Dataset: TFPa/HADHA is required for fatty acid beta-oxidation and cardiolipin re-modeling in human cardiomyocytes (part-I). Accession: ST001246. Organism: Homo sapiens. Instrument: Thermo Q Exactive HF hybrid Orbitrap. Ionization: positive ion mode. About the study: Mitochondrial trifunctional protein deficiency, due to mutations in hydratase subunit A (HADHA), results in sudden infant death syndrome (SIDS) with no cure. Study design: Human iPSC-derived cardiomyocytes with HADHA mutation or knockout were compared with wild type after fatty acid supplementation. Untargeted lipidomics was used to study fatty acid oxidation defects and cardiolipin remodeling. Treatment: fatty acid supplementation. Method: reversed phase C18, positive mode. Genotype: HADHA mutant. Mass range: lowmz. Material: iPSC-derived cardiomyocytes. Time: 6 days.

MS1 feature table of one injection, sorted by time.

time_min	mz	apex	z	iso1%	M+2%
10.09	200.8593	5.7e4	-	-	-
10.09	122.0964	6.7e4	-	-	-
10.10	279.1873	6.2e4	-	-	-
10.11	214.0314	1.9e5	-	-	-
10.11	301.1945	2.1e5	-	-	-
10.11	184.9858	6.0e4	-	-	-
10.12	149.0303	2.4e5	-	-	-
10.12	214.0672	1.9e5	-	-	-
10.12	239.1488	1.5e5	-	-	-
10.12	339.8016	6.7e4	-	-	-
10.12	308.2075	6.0e4	-	-	-
10.12	514.2237	5.6e4	-	-	-
10.12	136.0618	5.5e4	-	-	-
10.13	415.2115	1.7e5	-	-	-
10.13	318.1182	1.7e5	-	-	-
10.13	156.1383	1.3e5	-	-	-
10.14	264.8525	6.3e4	-	-	-
10.14	258.1154	4.6e4	-	-	-
10.15	432.6932	5.3e4	-	-	-
10.15	353.9857	5.3e4	-	-	-
10.16	214.0631	1.2e5	-	-	-
10.18	142.9964	1.7e5	-	-	-
10.18	316.7762	6.2e4	-	-	-
10.18	218.1209	5.3e4	-	-	-
10.18	430.6969	5.2e4	-	-	-
10.18	217.1049	1.1e5	-	-	-
10.18	201.0582	6.7e4	-	-	-
10.18	178.1229	6.5e4	-	-	-
10.18	494.4117	5.8e4	-	-	-
10.18	217.0975	5.3e4	-	-	-
10.19	276.1984	5.4e4	-	-	-
10.19	130.1859	4.7e4	-	-	-
10.19	157.1698	4.7e4	-	-	-
10.20	199.1828	8.0e4	-	-	-
10.21	167.1542	1.1e5	-	-	-
10.21	217.9661	1.6e5	-	-	-
10.21	210.3157	1.6e5	-	-	-
10.21	279.1358	1.4e5	-	-	-
10.21	136.1121	1.2e5	-	-	-
10.21	188.0615	1.0e5	-	-	-
10.22	342.1679	1.8e5	-	-	-
10.22	197.1674	1.4e5	-	-	-
10.22	258.1154	7.2e4	-	-	-
10.22	184.1698	6.4e4	-	-	-
10.22	170.1540	5.4e4	-	-	-
10.22	294.9392	5.4e4	-	-	-
10.23	137.0710	1.2e5	-	-	-
10.23	903.7403	6.1e4	-	-	-
10.23	803.5432	5.8e4	-	-	-
10.23	408.3108	4.9e4	-	-	-
10.23	142.1591	4.9e4	-	-	-
10.24	898.7844	1.5e5	1	86	-
10.24	924.8002	1.3e5	1	55	-
10.24	449.3373	1.2e5	-	-	-
10.24	195.1859	1.1e5	-	-	-
10.25	217.9690	1.9e5	-	-	-
10.25	210.3129	1.8e5	-	-	-
10.25	150.0231	7.3e4	-	-	-
10.25	220.9343	6.5e4	-	-	-
10.25	341.7982	6.3e4	-	-	-
10.25	142.0975	6.0e4	-	-	-
10.26	243.9418	1.3e5	-	-	-
10.26	533.4426	5.9e4	-	-	-
10.26	410.8561	5.7e4	-	-	-
10.26	214.9524	2.1e5	-	-	-
10.26	185.1150	1.9e5	-	-	-
10.26	372.7380	1.4e5	-	-	-
10.26	436.3263	8.4e4	-	-	-
10.26	141.9586	4.8e4	-	-	-
10.27	465.3766	6.9e4	-	-	-
10.28	342.1676	2.2e5	-	-	-
10.28	929.7558	9.8e4	1	58	-
10.28	796.7380	5.7e4	-	-	-
10.29	178.0951	1.7e5	-	-	-
10.29	160.0145	5.7e4	-	-	-
10.29	664.4565	5.1e4	-	-	-
10.29	279.1820	1.4e5	-	-	-
10.29	252.0457	1.4e5	-	-	-
10.29	239.1487	1.2e5	-	-	-
10.29	391.2981	1.1e5	-	-	-
10.29	186.1855	5.3e4	-	-	-
10.30	279.0940	1.2e5	-	-	-
10.30	232.1141	5.4e4	-	-	-
10.30	172.2061	4.9e4	-	-	-
10.30	130.1862	4.8e4	-	-	-
10.31	228.1961	1.3e5	-	-	-
10.31	316.7762	1.1e5	-	-	-
10.31	140.1434	6.2e4	-	-	-
10.31	823.7574	5.4e4	-	-	-
10.31	412.8532	4.7e4	-	-	-
10.31	218.1513	1.5e5	-	-	-
10.31	274.2741	1.4e5	-	-	-
10.31	217.9701	1.2e5	-	-	-
10.31	494.4110	6.5e4	-	-	-
10.32	185.1150	1.4e5	-	-	-
10.32	827.7092	6.8e4	-	-	-
10.32	158.1903	5.3e4	-	-	-
10.32	310.2011	4.7e4	-	-	-
10.33	822.7531	1.6e5	-	-	-
10.33	538.3980	1.0e5	-	-	-
